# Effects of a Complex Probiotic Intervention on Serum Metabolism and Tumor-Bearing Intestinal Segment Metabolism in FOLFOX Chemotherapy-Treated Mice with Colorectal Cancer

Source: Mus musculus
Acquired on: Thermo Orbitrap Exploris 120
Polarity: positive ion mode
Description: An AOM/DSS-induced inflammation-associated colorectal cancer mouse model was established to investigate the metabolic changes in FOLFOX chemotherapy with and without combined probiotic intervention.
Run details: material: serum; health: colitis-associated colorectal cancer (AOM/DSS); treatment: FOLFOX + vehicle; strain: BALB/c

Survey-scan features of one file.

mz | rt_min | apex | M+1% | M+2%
85.132 | 3.50 | 2.8e5 | - | -
76.076 | 3.50 | 2.0e5 | - | -
198.124 | 3.50 | 1.6e5 | - | -
233.113 | 3.50 | 1.6e5 | - | -
123.055 | 3.50 | 1.2e5 | - | -
153.063 | 3.50 | 1.0e5 | - | -
295.129 | 3.50 | 6.8e4 | - | -
158.165 | 3.50 | 6.4e4 | - | -
204.134 | 3.50 | 5.8e4 | - | -
173.078 | 3.50 | 5.5e4 | - | -
628.500 | 3.50 | 4.3e4 | - | -
344.207 | 3.51 | 7.5e5 | 18 | -
288.075 | 3.51 | 6.0e5 | - | -
388.233 | 3.51 | 3.8e5 | - | -
310.057 | 3.51 | 3.5e5 | - | -
204.123 | 3.51 | 2.5e5 | - | -
255.098 | 3.51 | 1.7e5 | - | -
328.175 | 3.51 | 1.1e5 | - | -
75.055 | 3.51 | 1.1e5 | - | -
188.128 | 3.51 | 8.2e4 | - | -
132.072 | 3.51 | 6.9e4 | - | -
658.510 | 3.51 | 4.4e4 | - | -
111.055 | 3.52 | 3.7e5 | - | -
199.119 | 3.52 | 1.7e5 | - | -
70.065 | 3.52 | 1.4e5 | - | -
143.082 | 3.52 | 1.0e5 | - | -
168.077 | 3.52 | 6.9e4 | - | -
186.149 | 3.52 | 6.6e4 | - | -
259.093 | 3.52 | 6.3e4 | - | -
126.022 | 3.52 | 6.1e4 | - | -
246.134 | 3.52 | 5.7e4 | - | -
365.105 | 3.53 | 1.8e6 | - | -
83.060 | 3.53 | 8.9e5 | - | -
175.108 | 3.53 | 3.3e5 | - | -
360.150 | 3.53 | 1.7e5 | - | -
261.144 | 3.53 | 1.5e5 | - | -
197.090 | 3.53 | 1.3e5 | - | -
71.060 | 3.53 | 1.2e5 | - | -
160.097 | 3.53 | 9.5e4 | - | -
127.098 | 3.53 | 7.9e4 | - | -
168.113 | 3.53 | 7.1e4 | - | -
202.180 | 3.53 | 6.8e4 | - | -
271.092 | 3.53 | 4.7e4 | - | -
335.999 | 3.55 | 1.5e6 | - | -
332.207 | 3.55 | 1.1e6 | - | -
278.076 | 3.55 | 2.7e5 | - | -
386.217 | 3.55 | 2.1e5 | - | -
340.175 | 3.55 | 1.2e5 | - | -
253.082 | 3.55 | 9.5e4 | - | -
380.155 | 3.55 | 7.0e4 | - | -
143.093 | 3.55 | 7.0e4 | - | -
141.066 | 3.55 | 6.5e4 | - | -
367.143 | 3.56 | 8.3e5 | 17 | -
256.094 | 3.56 | 6.9e5 | 11 | -
362.217 | 3.56 | 2.6e5 | - | -
246.080 | 3.56 | 1.7e5 | - | -
156.102 | 3.56 | 1.4e5 | - | -
429.210 | 3.56 | 1.2e5 | - | -
143.118 | 3.56 | 1.1e5 | - | -
228.069 | 3.56 | 1.0e5 | - | -
132.066 | 3.56 | 9.3e4 | - | -
124.087 | 3.56 | 6.7e4 | - | -
153.088 | 3.56 | 6.0e4 | - | -
224.128 | 3.56 | 5.2e4 | - | -
180.102 | 3.56 | 4.6e4 | - | -
190.144 | 3.57 | 3.1e5 | - | -
406.132 | 3.57 | 2.7e5 | - | -
281.150 | 3.57 | 2.0e5 | - | -
181.029 | 3.57 | 2.0e5 | - | -
250.178 | 3.57 | 2.0e5 | - | -
85.076 | 3.57 | 1.6e5 | - | -
81.045 | 3.57 | 1.1e5 | - | -
245.186 | 3.57 | 1.0e5 | - | -
266.173 | 3.57 | 1.0e5 | - | -
125.107 | 3.57 | 8.3e4 | - | -
197.104 | 3.57 | 8.3e4 | - | -
173.103 | 3.57 | 5.7e4 | - | -
120.081 | 3.57 | 5.4e4 | - | -
252.157 | 3.57 | 5.2e4 | - | -
142.086 | 3.57 | 5.0e4 | - | -
117.066 | 3.59 | 1.0e6 | - | -
219.134 | 3.59 | 9.6e5 | - | -
121.079 | 3.59 | 2.1e5 | - | -
158.013 | 3.59 | 1.5e5 | - | -
190.082 | 3.59 | 1.3e5 | - | -
114.055 | 3.59 | 1.3e5 | - | -
141.077 | 3.59 | 1.2e5 | - | -
194.102 | 3.59 | 1.0e5 | - | -
128.082 | 3.59 | 7.4e4 | - | -
327.078 | 3.59 | 5.0e4 | - | -
184.108 | 3.59 | 4.7e4 | - | -
188.082 | 3.59 | 4.6e4 | - | -
201.123 | 3.59 | 4.5e4 | - | -
217.130 | 3.60 | 2.8e6 | 8 | -
122.076 | 3.60 | 6.1e5 | - | -
279.051 | 3.60 | 5.3e5 | - | -
160.108 | 3.60 | 4.7e5 | - | -
276.126 | 3.60 | 3.4e5 | - | -
88.022 | 3.60 | 1.8e5 | - | -
98.071 | 3.60 | 1.3e5 | - | -
170.025 | 3.60 | 1.3e5 | - | -
102.066 | 3.60 | 1.2e5 | - | -
149.042 | 3.60 | 1.1e5 | - | -
120.011 | 3.60 | 9.9e4 | - | -
114.077 | 3.60 | 8.2e4 | - | -
215.139 | 3.60 | 6.7e4 | - | -
233.915 | 3.60 | 4.8e4 | - | -
164.029 | 3.60 | 4.7e4 | - | -
158.118 | 3.60 | 4.6e4 | - | -
123.092 | 3.60 | 4.5e4 | - | -
112.087 | 3.61 | 1.6e6 | 6 | -
104.071 | 3.61 | 1.3e6 | 4 | -
87.044 | 3.61 | 3.9e5 | - | -
86.060 | 3.61 | 3.5e5 | - | -
95.060 | 3.61 | 2.0e5 | - | -
214.112 | 3.61 | 1.8e5 | - | -
358.186 | 3.61 | 1.6e5 | - | -
142.035 | 3.61 | 5.4e4 | - | -
93.082 | 3.63 | 3.0e6 | - | -
92.098 | 3.63 | 2.5e6 | - | -
202.071 | 3.63 | 5.7e4 | - | -
276.155 | 3.64 | 7.1e5 | - | -
659.337 | 3.64 | 3.9e5 | - | -
174.087 | 3.64 | 3.3e5 | 12 | -
203.114 | 3.64 | 3.1e5 | - | -
216.134 | 3.64 | 1.2e5 | - | -
434.189 | 3.64 | 1.2e5 | - | -
217.155 | 3.64 | 9.6e4 | - | -
108.056 | 3.64 | 8.2e4 | - | -
145.109 | 3.64 | 8.1e4 | - | -
76.039 | 3.64 | 6.8e4 | - | -
165.066 | 3.64 | 6.2e4 | - | -
209.128 | 3.64 | 6.1e4 | - | -
157.061 | 3.64 | 5.2e4 | - | -
283.084 | 3.65 | 2.5e6 | 9 | -
241.155 | 3.65 | 2.1e6 | 12 | -
244.075 | 3.65 | 1.9e6 | - | -
261.102 | 3.65 | 1.0e6 | - | -
120.066 | 3.65 | 1.0e6 | 5 | -
220.106 | 3.65 | 7.8e5 | - | -
299.058 | 3.65 | 5.1e5 | - | -
231.170 | 3.65 | 3.2e5 | - | -
236.080 | 3.65 | 2.9e5 | - | -
166.053 | 3.65 | 2.8e5 | - | -
314.160 | 3.65 | 2.3e5 | - | -
132.113 | 3.65 | 1.5e5 | - | -
145.061 | 3.65 | 1.3e5 | - | -
197.140 | 3.65 | 1.1e5 | - | -
281.150 | 3.65 | 1.1e5 | - | -
131.082 | 3.65 | 8.0e4 | - | -
98.060 | 3.65 | 5.3e4 | - | -
267.134 | 3.67 | 3.1e6 | 14 | -
97.076 | 3.67 | 3.6e5 | - | -
406.132 | 3.67 | 2.2e5 | - | -
289.126 | 3.67 | 1.7e5 | - | -
147.068 | 3.67 | 1.4e5 | - | -
115.087 | 3.67 | 1.2e5 | - | -
139.062 | 3.67 | 1.1e5 | - | -
87.055 | 3.67 | 9.9e4 | - | -
100.112 | 3.67 | 7.8e4 | - | -
85.027 | 3.67 | 7.6e4 | - | -
136.062 | 3.67 | 6.4e4 | - | -
422.106 | 3.67 | 6.4e4 | - | -
226.180 | 3.67 | 6.2e4 | - | -
344.228 | 3.67 | 5.4e4 | - | -
163.050 | 3.67 | 5.1e4 | - | -
130.043 | 3.67 | 4.8e4 | - | -
424.951 | 3.67 | 4.8e4 | - | -
84.044 | 3.68 | 2.7e6 | 5 | -
297.145 | 3.68 | 1.5e5 | - | -
288.087 | 3.68 | 1.1e5 | - | -
171.113 | 3.68 | 8.5e4 | - | -
96.044 | 3.68 | 5.9e4 | - | -
400.990 | 3.68 | 5.5e4 | - | -
358.980 | 3.68 | 5.3e4 | - | -
244.191 | 3.68 | 4.9e4 | - | -
315.087 | 3.68 | 4.8e4 | - | -
176.128 | 3.69 | 2.1e6 | - | -
156.077 | 3.69 | 5.9e5 | 8 | -
359.125 | 3.69 | 3.8e5 | - | -
262.129 | 3.69 | 3.7e5 | - | -
133.097 | 3.69 | 1.5e5 | - | -
182.081 | 3.69 | 1.3e5 | - | -
137.107 | 3.69 | 1.1e5 | - | -
281.048 | 3.69 | 8.7e4 | - | -
236.113 | 3.69 | 8.7e4 | - | -
195.123 | 3.69 | 8.1e4 | - | -
188.035 | 3.69 | 7.6e4 | - | -
172.133 | 3.69 | 7.6e4 | - | -
159.088 | 3.69 | 6.5e4 | - | -
289.071 | 3.69 | 5.5e4 | - | -
138.077 | 3.69 | 5.1e4 | - | -
126.066 | 3.69 | 4.3e4 | - | -
360.202 | 3.71 | 2.2e6 | 18 | -
191.040 | 3.71 | 1.7e6 | - | -
187.071 | 3.71 | 1.2e6 | - | -
185.032 | 3.71 | 8.8e5 | - | -
101.071 | 3.71 | 6.9e5 | - | -
151.048 | 3.71 | 5.6e5 | - | -
359.092 | 3.71 | 5.2e5 | - | -
